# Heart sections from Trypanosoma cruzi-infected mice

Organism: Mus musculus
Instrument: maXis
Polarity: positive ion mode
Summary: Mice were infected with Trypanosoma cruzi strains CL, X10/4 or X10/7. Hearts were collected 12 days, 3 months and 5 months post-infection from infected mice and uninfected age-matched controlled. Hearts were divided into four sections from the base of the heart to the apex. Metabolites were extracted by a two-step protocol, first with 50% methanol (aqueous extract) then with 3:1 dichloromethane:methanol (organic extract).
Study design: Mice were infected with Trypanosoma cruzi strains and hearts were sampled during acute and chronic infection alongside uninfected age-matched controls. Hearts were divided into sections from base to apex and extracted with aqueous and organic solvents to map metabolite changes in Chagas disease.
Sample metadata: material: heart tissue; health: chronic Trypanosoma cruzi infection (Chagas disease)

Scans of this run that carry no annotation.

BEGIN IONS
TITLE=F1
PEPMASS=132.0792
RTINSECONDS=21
84.962 5
86.099 13
86.996 6
87.058 11
87.081 5
90.057 100
91.060 4
105.005 9
114.067 9
123.014 7
132.080 70
END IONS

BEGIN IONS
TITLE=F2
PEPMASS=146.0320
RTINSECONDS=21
84.047 100
84.081 9
84.964 16
85.033 4
86.996 12
87.012 6
101.021 5
105.007 20
112.115 6
113.009 6
118.070 8
119.090 4
130.056 14
131.040 8
132.956 7
133.990 5
137.043 10
140.007 10
144.033 7
END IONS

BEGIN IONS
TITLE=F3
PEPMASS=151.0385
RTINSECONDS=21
82.017 25
83.015 4
84.962 4
85.015 4
86.995 91
87.996 4
96.989 12
100.027 48
105.006 90
107.005 5
108.022 3
109.107 6
110.012 11
110.036 6
115.023 3
117.997 7
118.037 47
119.036 9
120.041 5
121.064 4
123.016 100
128.022 52
129.027 5
130.973 4
131.022 7
133.003 6
133.043 7
133.924 4
134.102 4
142.049 4
146.031 27
148.035 9
END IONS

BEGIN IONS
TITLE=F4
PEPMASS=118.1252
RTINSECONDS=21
86.995 38
100.116 35
105.005 34
118.124 100
END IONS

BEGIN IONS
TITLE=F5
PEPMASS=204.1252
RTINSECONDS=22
75.104 8
83.004 5
84.965 5
85.031 100
97.031 5
105.005 7
106.038 9
114.095 5
117.040 5
119.022 7
121.037 7
122.032 5
123.018 4
125.013 7
129.006 4
131.023 9
132.020 5
136.997 6
138.966 20
140.929 6
142.079 5
143.059 13
145.054 6
146.993 5
147.011 5
147.053 9
148.967 5
156.977 15
159.069 8
174.986 25
177.012 5
177.029 5
190.959 5
195.039 18
200.003 5
202.005 7
END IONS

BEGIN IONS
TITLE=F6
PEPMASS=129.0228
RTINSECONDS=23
82.016 6
84.084 9
84.962 9
86.994 82
87.994 14
96.990 8
97.990 8
105.006 100
106.010 10
106.964 9
110.011 11
112.115 9
118.037 6
120.039 11
122.987 10
123.017 82
124.016 29
125.017 8
END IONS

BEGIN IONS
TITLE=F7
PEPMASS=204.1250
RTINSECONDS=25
74.955 8
81.072 11
85.032 100
102.976 14
105.075 10
112.118 12
113.969 11
119.037 11
123.017 11
130.934 19
131.009 5
132.057 16
133.016 9
136.956 9
139.029 10
147.054 11
151.051 22
162.010 8
163.047 8
194.991 9
204.121 35
END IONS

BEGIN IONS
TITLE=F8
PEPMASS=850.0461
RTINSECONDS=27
90.019 5
92.033 7
153.991 5
175.989 10
230.928 4
234.970 5
235.976 5
236.959 5
243.937 8
244.924 6
245.937 33
247.929 7
248.915 4
258.969 4
266.925 9
299.932 6
315.943 7
317.936 8
319.935 16
337.948 7
339.956 6
431.944 13
451.953 5
543.954 6
558.460 4
563.964 11
583.978 5
655.967 6
675.980 21
693.993 8
801.130 4
808.001 100
808.152 5
809.004 19
809.991 5
850.049 4
END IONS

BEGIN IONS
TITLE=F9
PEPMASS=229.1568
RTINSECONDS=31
81.075 10
93.070 11
96.084 16
97.080 11
110.063 20
114.060 13
114.132 8
114.979 18
116.063 12
116.986 8
120.966 13
125.960 10
128.953 20
131.086 12
142.089 29
155.005 12
166.944 8
173.061 13
173.096 15
174.989 9
183.017 12
186.961 12
189.941 13
199.065 8
204.968 13
210.132 18
229.158 100
END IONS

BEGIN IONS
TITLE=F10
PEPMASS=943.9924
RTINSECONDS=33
138.052 5
178.077 5
268.107 7
290.089 6
310.351 12
339.230 4
412.164 5
432.142 8
485.922 8
506.916 8
508.108 6
524.852 4
526.841 4
561.990 5
582.587 6
603.247 7
642.830 4
655.043 5
656.796 4
842.384 2
902.028 7
913.645 7
943.990 100
END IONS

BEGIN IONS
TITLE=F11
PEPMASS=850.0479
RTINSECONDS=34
92.035 5
103.989 6
139.990 3
164.965 5
173.998 4
174.967 4
175.988 4
183.955 8
188.964 3
216.960 3
227.926 6
243.945 6
245.938 17
246.929 6
247.941 7
250.910 6
276.982 3
299.920 3
317.939 8
319.928 7
357.938 3
362.930 4
431.942 6
442.002 4
451.953 3
471.922 4
543.964 5
563.961 12
574.021 4
655.966 7
675.978 12
677.982 3
693.980 5
808.002 100
808.995 16
850.056 8
END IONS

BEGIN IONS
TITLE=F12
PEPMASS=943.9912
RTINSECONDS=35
97.032 14
122.991 7
165.961 5
269.100 7
295.006 15
304.055 14
307.084 17
372.880 10
391.469 14
433.486 13
499.132 8
507.912 11
591.053 7
604.072 9
644.866 7
665.092 11
671.975 8
677.531 11
712.129 9
731.289 12
746.731 8
749.021 10
779.728 13
789.981 8
808.028 15
811.969 10
855.888 7
901.977 7
943.982 100
END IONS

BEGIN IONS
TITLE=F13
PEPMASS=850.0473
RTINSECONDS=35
92.033 4
173.995 5
175.992 9
183.955 5
195.099 4
236.944 3
243.941 5
245.944 14
246.914 6
247.932 3
248.916 4
250.913 5
257.938 6
266.927 8
271.944 3
289.945 3
299.934 6
317.937 6
359.950 9
362.960 4
411.894 3
429.957 4
431.950 12
451.961 10
543.961 11
563.964 12
608.129 4
655.971 3
656.989 4
675.981 16
693.980 13
695.979 5
807.999 100
809.008 21
810.003 7
850.055 7
END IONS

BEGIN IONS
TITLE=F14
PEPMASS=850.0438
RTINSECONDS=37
101.993 4
164.964 3
175.990 5
182.973 3
191.944 3
234.965 4
236.969 4
243.943 3
245.939 16
247.930 7
248.920 4
250.922 5
276.979 3
299.937 7
317.937 3
357.946 4
431.952 9
451.968 4
503.962 3
523.950 3
543.965 4
563.978 8
583.979 8
675.985 14
808.001 100
809.004 14
850.045 6
END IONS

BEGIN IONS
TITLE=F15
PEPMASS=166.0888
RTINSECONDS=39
79.057 5
84.963 23
91.055 4
102.972 5
103.057 16
105.046 7
105.961 5
107.055 6
118.942 4
119.070 4
120.083 100
120.982 6
121.024 5
121.087 4
139.001 6
END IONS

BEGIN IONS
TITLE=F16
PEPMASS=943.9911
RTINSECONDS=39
156.971 9
185.950 14
194.945 15
331.006 8
358.909 10
360.972 17
394.997 14
419.989 12
421.982 12
468.845 19
485.719 11
493.381 15
545.551 12
602.292 21
613.009 7
614.623 5
616.708 5
620.120 5
672.255 18
848.380 10
887.973 14
943.989 100
END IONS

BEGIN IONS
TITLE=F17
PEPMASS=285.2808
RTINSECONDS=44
85.032 14
93.074 15
95.055 23
95.119 5
110.042 32
119.018 14
135.119 9
145.028 14
152.060 100
153.042 44
153.064 28
167.040 14
172.950 11
183.120 9
196.132 17
285.279 7
END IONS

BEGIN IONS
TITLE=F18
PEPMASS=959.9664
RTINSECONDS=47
103.997 7
106.969 9
129.983 9
159.030 7
185.955 12
210.954 9
247.941 11
250.911 8
265.941 10
270.943 8
291.069 17
352.902 10
355.905 10
357.917 14
359.257 9
368.456 12
411.952 9
480.769 9
523.953 7
532.895 7
545.961 6
551.929 7
565.964 16
601.938 7
673.954 15
699.859 10
713.948 25
721.721 10
757.079 7
775.565 10
825.966 9
884.827 10
904.618 12
921.985 8
957.994 100
958.190 7
END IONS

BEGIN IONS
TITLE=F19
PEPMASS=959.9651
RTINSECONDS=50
90.012 14
93.016 8
210.928 7
265.946 11
321.927 16
355.914 14
355.982 14
370.979 7
412.909 7
431.951 12
487.924 8
514.838 9
515.304 11
536.726 8
541.881 10
542.781 13
564.986 13
565.946 11
600.315 9
601.944 18
602.916 10
613.505 10
644.127 11
700.914 11
710.693 9
711.993 9
713.949 13
789.994 10
823.971 10
825.960 24
836.888 12
905.640 9
922.951 8
957.822 8
957.991 100
959.959 14
END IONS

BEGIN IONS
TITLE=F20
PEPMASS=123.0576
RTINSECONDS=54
78.037 12
80.053 78
81.054 5
96.046 9
123.057 100
END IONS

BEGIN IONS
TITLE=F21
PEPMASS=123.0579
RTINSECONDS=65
80.052 53
96.047 12
123.058 100
END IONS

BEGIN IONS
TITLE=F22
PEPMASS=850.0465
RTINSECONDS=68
92.032 10
107.010 3
144.990 3
151.013 4
155.003 7
167.965 5
175.990 11
188.970 4
212.911 4
230.926 8
232.928 3
234.968 7
245.942 19
247.936 6
247.954 4
254.973 7
278.970 3
315.936 3
316.929 3
319.928 10
359.960 4
391.936 6
411.949 6
431.953 9
451.964 4
482.019 4
543.952 7
548.017 4
563.950 9
565.958 3
583.973 7
675.974 22
808.000 100
809.004 9
810.025 5
811.014 5
END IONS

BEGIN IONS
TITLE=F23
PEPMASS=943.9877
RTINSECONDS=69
319.927 9
358.833 12
377.408 11
431.950 8
521.421 11
525.838 9
543.965 9
546.964 11
559.869 9
735.586 7
740.552 7
748.701 7
756.103 9
771.011 6
841.849 8
902.997 4
921.989 10
933.058 6
943.979 100
END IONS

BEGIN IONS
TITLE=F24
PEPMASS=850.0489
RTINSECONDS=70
115.994 4
149.955 5
173.004 4
175.990 11
182.972 4
183.960 4
232.927 5
234.969 9
236.962 4
246.922 7
247.934 6
248.921 6
254.973 4
256.969 4
264.930 5
266.930 8
271.933 4
292.921 5
319.935 16
320.927 4
346.969 4
359.951 7
380.935 4
431.904 4
451.949 5
543.963 9
563.968 9
583.964 4
655.977 6
675.918 4
675.981 20
695.989 6
808.003 100
808.996 11
809.988 4
850.045 10
END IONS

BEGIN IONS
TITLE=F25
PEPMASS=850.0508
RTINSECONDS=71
149.953 5
155.984 4
173.996 6
183.956 8
216.954 3
234.965 9
236.958 3
243.943 5
245.940 18
257.941 4
264.932 3
299.933 5
311.197 3
317.934 4
319.933 6
339.953 6
357.949 3
359.947 10
388.980 3
389.955 4
412.232 3
425.055 5
432.941 4
451.957 8
543.959 6
544.008 3
563.963 9
584.974 4
655.983 6
656.980 4
674.905 3
675.977 19
737.882 4
808.000 100
809.004 14
850.049 6
END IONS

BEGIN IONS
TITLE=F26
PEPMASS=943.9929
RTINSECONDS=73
206.974 7
277.116 10
385.897 6
458.874 6
503.292 9
539.276 6
601.811 7
643.625 13
666.749 13
671.868 5
677.984 5
688.326 8
720.704 12
723.608 5
746.034 5
800.950 5
898.455 9
940.950 8
943.996 100
END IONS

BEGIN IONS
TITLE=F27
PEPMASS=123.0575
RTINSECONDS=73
80.053 55
89.000 5
96.047 19
108.059 3
120.982 5
123.058 100
END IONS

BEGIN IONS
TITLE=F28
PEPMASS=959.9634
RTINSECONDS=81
106.037 11
112.118 10
149.951 10
168.945 12
199.955 12
200.943 9
226.919 15
247.014 9
247.936 11
260.956 10
331.215 16
335.912 11
406.833 12
416.002 14
449.910 14
457.959 10
463.122 10
499.719 9
525.697 11
544.867 11
581.847 9
581.929 11
585.030 13
588.309 12
597.998 11
599.983 13
601.969 11
655.965 9
663.818 13
707.106 14
714.992 9
732.957 16
772.157 15
803.707 9
957.992 100
959.967 27
END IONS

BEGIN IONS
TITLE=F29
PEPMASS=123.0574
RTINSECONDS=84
77.946 7
78.078 9
79.038 6
80.052 100
90.934 7
96.046 8
123.058 70
END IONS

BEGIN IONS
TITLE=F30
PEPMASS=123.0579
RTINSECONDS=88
79.955 8
80.052 62
81.053 6
96.047 5
106.034 5
123.057 100
END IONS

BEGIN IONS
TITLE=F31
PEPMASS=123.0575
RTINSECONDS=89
78.033 10
80.053 86
96.048 25
105.046 8
123.057 100
END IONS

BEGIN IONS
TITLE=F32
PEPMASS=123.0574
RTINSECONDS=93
78.035 5
79.045 5
80.052 71
96.044 23
105.072 5
123.058 100
END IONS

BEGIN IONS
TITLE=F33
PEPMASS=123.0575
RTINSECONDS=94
80.052 100
83.064 6
96.046 14
106.017 5
123.058 92
END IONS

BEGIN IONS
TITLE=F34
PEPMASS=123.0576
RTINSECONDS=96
80.051 86
81.056 6
95.051 7
96.050 13
106.030 8
123.057 100
END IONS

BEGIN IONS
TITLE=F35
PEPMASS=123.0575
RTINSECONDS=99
78.037 26
80.053 100
96.054 11
106.031 10
123.057 77
END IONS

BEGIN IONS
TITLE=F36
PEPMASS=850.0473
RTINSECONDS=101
75.006 5
90.020 5
92.033 10
134.025 5
153.997 5
166.967 4
173.998 5
175.988 13
178.998 4
185.951 6
245.941 17
266.932 6
268.919 4
297.930 6
299.863 4
299.932 9
319.927 4
360.919 6
365.886 4
510.013 4
543.965 9
544.960 4
545.970 4
548.343 4
563.972 10
587.091 4
675.981 15
676.983 7
693.976 6
694.013 9
695.886 4
695.991 8
807.918 4
808.001 100
809.002 27
850.057 8
END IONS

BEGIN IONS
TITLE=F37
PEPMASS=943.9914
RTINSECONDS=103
250.911 14
394.859 15
491.281 11
498.495 9
525.879 8
565.356 8
585.780 13
629.439 14
724.737 12
886.468 6
893.677 14
934.237 4
934.825 5
943.997 100
END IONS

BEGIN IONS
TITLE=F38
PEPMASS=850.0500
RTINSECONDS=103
92.032 4
93.016 4
96.021 5
109.982 4
130.047 4
171.014 7
173.997 5
175.992 8
182.974 6
230.930 4
236.964 6
243.942 11
245.943 16
248.923 4
287.994 5
297.926 4
317.939 10
319.918 6
348.960 4
370.001 5
372.991 4
465.315 4
469.963 5
563.968 8
564.961 4
565.981 4
574.014 5
583.989 6
655.972 7
675.979 24
695.986 4
807.879 7
807.999 100
808.209 4
809.001 14
810.010 6
END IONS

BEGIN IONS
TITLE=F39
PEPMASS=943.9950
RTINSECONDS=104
173.078 13
328.865 13
331.854 7
348.862 11
354.852 9
363.941 12
386.872 12
388.855 9
422.928 14
516.094 11
580.079 10
697.809 18
808.023 8
823.901 4
829.229 10
943.998 100
END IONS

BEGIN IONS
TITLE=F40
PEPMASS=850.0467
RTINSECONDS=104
92.031 7
106.968 4
114.969 4
129.984 4
161.038 8
166.027 4
183.959 6
243.947 5
245.938 16
247.009 4
264.923 4
274.982 5
289.002 4
299.931 11
315.957 4
317.947 6
319.932 8
320.941 4
323.971 4
340.930 4
359.962 4
409.005 4
452.953 5
471.949 4
532.068 4
543.974 6
563.966 5
583.976 7
587.677 4
623.821 4
675.984 21
695.981 5
788.000 4
807.999 100
808.989 16
850.056 7
END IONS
